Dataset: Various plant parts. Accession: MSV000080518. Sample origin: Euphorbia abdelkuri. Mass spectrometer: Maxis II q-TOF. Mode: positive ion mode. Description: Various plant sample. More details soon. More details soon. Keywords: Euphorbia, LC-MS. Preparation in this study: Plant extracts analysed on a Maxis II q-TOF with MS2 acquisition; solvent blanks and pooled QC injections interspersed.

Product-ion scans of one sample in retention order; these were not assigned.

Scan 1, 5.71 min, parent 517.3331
strong (>30%): 279.177 295.169 313.178
medium (5-30%): 105.032 105.053 141.088 141.875 142.838 153.047 158.123 161.169 175.104 197.098 209.083 211.112 211.146 217.124 225.122 227.113 249.168 253.158 255.139 268.177 277.163 278.164 296.172 297.120 297.198 314.182 327.138 337.204 353.165 355.202 356.193 395.204 428.829

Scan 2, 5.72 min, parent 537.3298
strong (>30%): 269.190 279.173 297.185 315.195
medium (5-30%): 121.101 171.117 199.111 209.132 211.111 213.127 227.143 229.121 237.130 241.122 241.161 251.182 253.159 255.138 255.174 270.191 280.178 281.153 287.199 295.171 296.172 298.188 299.165 316.198 339.192 357.204 358.209 377.171 437.191 459.274 460.276 477.222

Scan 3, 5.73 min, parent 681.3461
strong (>30%): 131.048 295.166 475.230 563.256
medium (5-30%): 123.082 148.953 149.096 161.100 183.141 199.127 217.133 255.098 267.168 277.171 285.182 293.099 293.149 296.177 297.190 299.190 311.170 312.169 313.180 355.183 393.165 417.209 477.246 478.237 537.239 538.244 564.272 578.322 593.198 623.307 679.330 681.338

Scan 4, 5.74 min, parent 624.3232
strong (>30%): 88.075
medium (5-30%): 89.080 131.048 295.169 297.182 313.176 453.188 624.315
weak (<5%): 217.125 267.173 279.172 296.174 298.181 333.149 357.206 393.158 437.197 454.186

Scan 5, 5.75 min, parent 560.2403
strong (>30%): 437.192 438.195
medium (5-30%): 105.033 173.096 267.174 295.170 313.178 349.177 377.172 378.173 395.180 499.209 500.211 501.225
weak (<5%): 106.036 131.051 211.115 239.179 251.180 268.177 296.175 297.179 317.149 327.195 335.164 350.184 355.190 379.186 438.247 439.196 502.220

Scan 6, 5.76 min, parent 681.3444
strong (>30%): 131.049 267.180 475.232 563.263
medium (5-30%): 107.084 109.101 123.080 133.102 135.081 144.123 161.094 173.101 201.132 221.117 225.130 225.173 277.160 295.160 296.173 311.164 312.162 313.183 373.195 374.195 393.168 415.221 417.203 437.203 454.147 475.188 476.236 477.222 537.257 559.237 564.263 681.347

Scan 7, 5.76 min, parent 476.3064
strong (>30%): 279.174
medium (5-30%): 237.128 251.180 269.189 280.177 297.185 298.189 339.194
weak (<5%): 195.117 197.095 209.132 223.113 238.131 239.145 255.134 267.173 270.189 281.177 295.168 313.181 357.207 381.237 459.274

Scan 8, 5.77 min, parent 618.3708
strong (>30%): 265.159 293.154 295.168 311.164 353.174 559.230
medium (5-30%): 109.064 171.081 173.098 195.121 197.096 201.090 213.092 223.113 225.127 227.107 237.128 237.166 241.122 247.146 249.164 251.106 251.143 253.124 267.176 275.145 277.158 283.168 294.157 312.169 313.177 355.192 371.183 437.187 475.231 560.230

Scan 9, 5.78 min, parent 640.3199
strong (>30%): 131.050 267.175 295.169 313.180 475.232 476.235 563.263
medium (5-30%): 123.081 132.052 135.081 149.097 161.097 173.097 187.112 225.128 225.163 229.159 239.143 239.179 249.164 253.158 268.178 277.160 285.185 296.172 314.183 331.191 355.190 373.201 415.211 477.238 564.266
weak (<5%): 177.091 197.133 213.128 227.144

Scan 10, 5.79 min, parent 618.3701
strong (>30%): 265.158 293.153 311.163 353.174
medium (5-30%): 109.065 195.118 211.111 223.110 225.125 227.106 237.126 237.161 239.140 247.149 251.109 251.144 253.120 266.163 267.147 267.173 269.116 275.141 283.171 294.158 295.169 312.168 313.176 335.164 355.191 371.184 372.186 431.205 437.194 475.230 541.275 559.229

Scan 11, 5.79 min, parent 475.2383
strong (>30%): 279.175
medium (5-30%): 173.096 195.116 197.095 223.111 223.146 237.128 251.180 280.180 295.168 296.176 297.185 313.182 339.193 357.199 475.232
weak (<5%): 147.119 183.115 191.106 197.133 209.129 225.126 237.156 239.143 255.137 262.169 267.173 268.179 269.194 277.163 285.184 298.188 355.186 373.199 413.270 459.278

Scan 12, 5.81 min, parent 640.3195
strong (>30%): 131.049 295.169 313.180 475.233 563.262
medium (5-30%): 132.053 161.096 187.112 225.127 229.158 239.142 249.164 253.158 267.174 277.158 285.185 296.172 314.182 331.190 355.190 373.200 415.210 476.235 564.266
weak (<5%): 135.080 149.095 173.097 177.091 197.133 213.128 225.164 227.143 239.179 268.177 477.237 565.268

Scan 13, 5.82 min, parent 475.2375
strong (>30%): 279.172 313.177
medium (5-30%): 133.103 135.078 161.101 173.096 173.129 187.115 195.119 197.097 197.137 209.137 223.112 227.145 237.124 237.159 251.175 255.137 267.175 269.194 271.172 277.156 280.179 285.184 295.171 296.168 297.186 298.185 314.186 339.193 373.207 415.208 423.370 459.270 459.377 475.235

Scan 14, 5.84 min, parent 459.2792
strong (>30%): 208.135 209.135 226.144 268.153 279.176 297.188
medium (5-30%): 85.066 173.131 175.149 181.124 199.114 213.126 222.144 227.110 227.145 228.109 229.136 241.155 253.161 255.139 269.157 269.189 270.195 281.152 293.182 298.189 300.174 311.189 315.195 333.205 339.192 357.204 371.206 441.387 457.335 459.280

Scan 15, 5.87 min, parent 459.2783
strong (>30%): 208.133 226.143 268.154 269.192 297.183 315.195 459.273
medium (5-30%): 85.065 121.101 133.100 181.120 191.171 199.112 200.112 201.126 209.135 213.127 223.143 227.103 227.146 241.156 255.140 269.158 269.219 269.225 270.194 279.174 281.151 282.163 283.124 297.215 298.192 299.157 316.197 357.209 423.349

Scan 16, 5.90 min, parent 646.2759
strong (>30%): 131.049 585.243 586.247
medium (5-30%): 132.053 267.171 295.169 313.180 395.180 437.191 497.213 498.214 563.256 587.249 646.267
weak (<5%): 103.054 149.097 161.097 173.093 177.093 213.053 239.140 249.161 277.161 314.180 355.189 373.207 377.168 438.194 475.229 476.230 586.307

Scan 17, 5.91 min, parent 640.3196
strong (>30%): 131.050 267.174 295.169 313.180 475.232 563.262
medium (5-30%): 132.052 135.081 149.097 161.097 173.096 177.092 187.112 197.133 201.127 211.113 213.128 225.128 225.164 229.159 239.143 239.180 249.164 253.159 255.138 268.177 277.159 285.184 296.172 314.183 331.190 355.190 373.200 415.211 476.234 564.265

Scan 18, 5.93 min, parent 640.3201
strong (>30%): 131.050 267.175 295.169 313.180 475.232 563.262
medium (5-30%): 132.053 135.081 149.096 161.096 173.097 177.091 187.112 197.132 201.128 225.128 225.164 229.122 229.158 239.143 239.180 249.164 253.158 268.177 277.158 285.185 296.172 314.183 331.189 355.190 373.200 415.210 476.236 564.265
weak (<5%): 213.127 255.138

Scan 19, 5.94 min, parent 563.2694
strong (>30%): 313.179
medium (5-30%): 131.050 157.064 267.176 295.169 314.183
weak (<5%): 123.082 191.106 207.119 217.124 225.130 253.123 277.159 285.183 296.171 355.190 547.264

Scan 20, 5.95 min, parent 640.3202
strong (>30%): 131.050 267.175 295.169 313.180 475.232 563.263
medium (5-30%): 132.052 149.096 161.096 173.096 177.091 187.112 201.128 207.108 211.112 213.128 225.127 225.164 227.144 229.159 239.144 239.179 249.164 253.159 255.138 268.178 277.158 285.184 296.173 314.183 331.190 355.190 373.200 415.210 476.235 564.265

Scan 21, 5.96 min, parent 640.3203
strong (>30%): 131.050 295.169 313.180 475.233 563.263
medium (5-30%): 132.053 161.096 187.113 225.128 225.163 239.143 249.165 253.159 267.175 268.177 277.158 285.185 296.171 314.182 331.189 355.190 373.200 415.211 476.236 564.266
weak (<5%): 135.081 149.096 173.096 177.090 197.133 201.127 213.128 229.123 229.159 239.180 477.237

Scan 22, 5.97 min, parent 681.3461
strong (>30%): 131.049 295.166 475.232 563.260
medium (5-30%): 103.057 132.055 161.097 173.095 195.115 197.134 213.127 215.139 229.121 237.123 249.164 253.162 267.174 285.185 293.155 311.167 312.168 313.175 327.194 331.183 355.188 373.195 393.163 415.218 476.235 564.275 663.454 681.341
weak (<5%): 147.080 173.134 191.106 277.159

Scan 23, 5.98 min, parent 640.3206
strong (>30%): 131.050 267.175 295.169 313.180 475.233 563.263
medium (5-30%): 132.053 149.097 161.096 173.096 177.092 187.112 197.133 201.128 211.112 211.148 225.128 225.164 229.123 229.159 239.143 239.179 249.164 253.159 255.139 268.177 277.159 285.185 296.172 314.183 331.190 355.190 373.200 415.210 476.235 564.266

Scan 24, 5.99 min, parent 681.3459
strong (>30%): 131.049 313.182 475.231 563.263
medium (5-30%): 121.064 131.071 161.092 197.132 207.102 249.161 253.158 265.160 267.177 277.160 285.191 293.149 295.167 296.174 311.163 312.165 353.175 354.180 373.197 415.208 453.189 476.233 564.263 681.339
weak (<5%): 132.049 209.138 230.166 257.190 284.170 294.157 355.194 679.391

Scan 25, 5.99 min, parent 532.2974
strong (>30%): 295.169 313.179
medium (5-30%): 211.113 225.126 237.128 249.162 267.173 268.176 277.159 296.172 314.181 337.180 355.190
weak (<5%): 159.082 161.061 173.104 185.097 187.078 199.115 201.091 209.133 221.136 227.109 235.112 239.107 239.144 253.123 267.207 273.114 278.162 297.176 327.197 338.179 356.189 395.217 397.240

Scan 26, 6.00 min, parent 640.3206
strong (>30%): 131.050 267.175 295.170 313.180 475.233 563.264
medium (5-30%): 132.053 135.080 149.096 161.097 173.096 177.091 187.112 197.133 201.128 211.149 213.128 225.128 225.163 229.122 229.159 239.144 239.179 249.164 253.159 268.178 277.159 285.185 296.172 314.183 331.191 355.190 373.201 415.211 476.235 564.267

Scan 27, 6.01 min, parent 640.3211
strong (>30%): 131.050 295.170 313.180 475.233 563.263
medium (5-30%): 132.053 149.096 161.097 173.096 177.091 187.113 197.133 201.128 225.128 225.163 239.143 239.179 249.164 253.158 267.175 268.178 277.159 285.185 296.173 314.183 331.190 355.190 373.200 415.211 476.236 564.266
weak (<5%): 211.112 211.149 229.122 229.159 255.138

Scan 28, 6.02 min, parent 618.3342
strong (>30%): 109.065 295.169 313.180 475.233 541.277
medium (5-30%): 81.070 135.082 149.095 161.096 171.119 173.097 177.093 213.128 225.127 225.164 239.143 249.163 253.159 255.137 267.174 268.178 277.156 285.185 296.173 314.182 331.191 355.191 373.202 415.212 476.233 542.284
weak (<5%): 147.080 187.113 237.126 293.156 543.282

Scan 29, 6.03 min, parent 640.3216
strong (>30%): 131.050 295.170 313.180 475.233 563.263
medium (5-30%): 132.052 149.097 161.097 173.097 187.112 225.128 239.144 249.164 253.159 267.175 268.178 277.159 285.185 296.173 314.183 331.190 355.190 373.200 415.211 476.235 564.267
weak (<5%): 123.080 135.081 177.092 197.132 201.127 225.164 229.122 229.159 239.180 255.137

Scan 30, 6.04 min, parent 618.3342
strong (>30%): 109.064 295.169 313.180 475.232 541.277
medium (5-30%): 81.070 123.079 135.079 149.096 161.096 173.096 197.133 225.126 239.143 239.178 249.165 253.158 267.174 277.159 285.185 296.172 314.182 331.191 355.189 373.199 415.211 476.236 477.238 542.282
weak (<5%): 177.091 187.111 191.106 213.128 268.179 278.162 416.216

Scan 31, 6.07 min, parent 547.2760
strong (>30%): 295.170 313.180
medium (5-30%): 157.066 207.117 225.129 249.164 251.143 253.124 267.174 277.159 285.186 296.171 314.183 355.189
weak (<5%): 105.068 123.081 137.095 149.095 158.068 159.080 161.096 171.080 173.093 189.125 197.099 197.133 199.077 199.110 209.093 211.114 215.148 237.126 239.106 239.176 268.177 297.181

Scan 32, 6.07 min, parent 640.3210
strong (>30%): 131.050 267.175 295.169 313.180 475.232 563.263
medium (5-30%): 132.052 135.080 149.096 161.097 173.097 177.091 187.112 197.132 201.128 209.133 225.128 225.164 229.122 229.159 239.143 239.180 249.164 253.159 255.139 268.177 277.159 285.185 296.172 314.183 331.191 355.190 373.201 415.212 476.235 564.266

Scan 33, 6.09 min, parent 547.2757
strong (>30%): 295.170 313.180
medium (5-30%): 157.066 207.116 249.164 251.144 253.121 267.174 277.159 296.174 314.183 355.190 547.270
weak (<5%): 158.069 159.083 173.133 183.116 191.107 199.111 209.096 211.113 217.122 223.114 225.128 235.113 237.128 239.106 239.145 239.177 252.153 268.178 285.184 297.181 311.164 315.187 337.182

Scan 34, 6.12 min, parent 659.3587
strong (>30%): 88.072 115.055 131.053 133.084 173.134 209.094 210.106 263.134 263.147 267.168 283.169 293.152 295.174 311.165 475.234 601.215
medium (5-30%): 99.049 107.086 115.090 185.096 217.086 219.173 225.129 253.156 263.122 263.156 266.170 296.178 312.167 313.178 413.269 415.276 555.283 563.333 601.262 602.217

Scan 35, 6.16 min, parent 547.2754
strong (>30%): 295.169 313.179
medium (5-30%): 157.065 225.128 249.166 251.143 267.174 277.159 296.173 314.183 355.190
weak (<5%): 123.082 158.070 171.081 191.107 197.098 199.113 207.118 209.096 211.113 235.113 237.129 239.106 239.179 253.125 253.160 268.177 285.186 297.180 315.188

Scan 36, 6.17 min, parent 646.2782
strong (>30%): 131.049 585.245 586.248
medium (5-30%): 132.052 267.174 295.170 313.180 437.191 497.214 563.263 587.248
weak (<5%): 103.054 177.092 213.126 239.139 249.165 285.186 377.170 395.182 438.199 475.235 498.217 564.265 603.252

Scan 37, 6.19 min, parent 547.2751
strong (>30%): 295.168 313.180
medium (5-30%): 157.065 225.129 251.142 267.173 277.159 296.173 314.183
weak (<5%): 158.069 159.081 173.095 195.118 207.116 209.096 211.112 235.114 239.108 239.179 249.165 252.149 253.124 253.159 268.179 285.185 315.190 355.191 356.194

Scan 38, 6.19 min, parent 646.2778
strong (>30%): 131.049 585.245 586.248
medium (5-30%): 132.053 267.174 295.169 313.178 437.191 497.212 563.261 587.249
weak (<5%): 103.054 177.091 213.052 277.159 285.183 377.171 395.180 438.198 475.234 498.217 564.265 603.252

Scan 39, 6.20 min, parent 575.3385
strong (>30%): 295.170 313.179
medium (5-30%): 87.041 97.027 106.039 131.056 145.042 149.057 151.115 159.079 189.091 197.136 211.111 213.128 223.114 225.125 228.130 237.129 239.141 251.093 257.076 257.749 263.133 267.172 277.158 283.169 293.156 295.134 295.203 296.176 311.162 314.185 325.164 329.177 337.180 357.201

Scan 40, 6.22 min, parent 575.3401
strong (>30%): 295.168 296.176 313.178
medium (5-30%): 93.070 123.085 125.010 135.081 139.113 157.064 175.081 179.073 181.097 209.095 209.131 215.104 227.113 237.128 239.138 249.171 251.094 253.154 265.159 267.178 277.157 279.172 283.162 293.158 309.185 309.198 309.207 311.169 314.177 325.164 329.181 355.203 358.181
